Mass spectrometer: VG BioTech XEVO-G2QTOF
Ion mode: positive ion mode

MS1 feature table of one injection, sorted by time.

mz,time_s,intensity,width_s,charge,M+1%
637.412,709,7.7e2,2,1,39
365.170,709,5.0e2,5,-,-
142.124,710,6.6e2,2,-,-
794.577,710,4.9e2,0,-,-
816.514,710,8.0e2,1,-,-
787.493,710,1.1e3,2,-,-
820.582,710,8.8e2,0,1,45
845.581,710,5.3e2,1,-,-
788.434,711,1.4e3,1,-,-
789.458,711,7.7e2,2,-,-
789.484,711,5.8e2,1,-,-
708.376,711,1.0e3,2,-,-
849.441,711,7.5e2,2,-,-
335.256,711,5.5e2,1,-,-
349.182,711,5.4e2,1,-,-
749.404,711,4.9e2,1,1,27
821.597,712,9.7e2,4,-,-
789.442,712,9.7e2,2,1,30
770.397,712,5.2e2,1,-,-
615.492,712,5.1e2,3,-,-
809.407,712,7.0e2,3,-,-
124.087,712,5.4e2,1,-,-
171.153,712,5.1e2,1,-,-
789.470,712,7.5e2,1,-,-
709.384,712,5.9e2,2,-,-
789.461,712,7.1e2,1,-,-
845.584,712,7.1e2,3,-,-
821.614,712,5.2e2,1,-,-
794.558,713,7.2e2,3,1,31
769.378,713,1.4e3,6,1,41
845.600,713,6.9e2,3,1,75
335.258,713,6.6e2,2,-,-
607.300,713,7.5e2,1,-,-
766.515,713,5.5e2,1,1,57
749.413,713,6.4e2,1,-,-
146.981,713,1.0e3,6,-,-
224.165,713,6.7e2,1,-,-
121.065,713,5.5e2,2,-,-
789.477,713,6.1e2,1,1,29
748.427,714,7.6e2,2,-,-
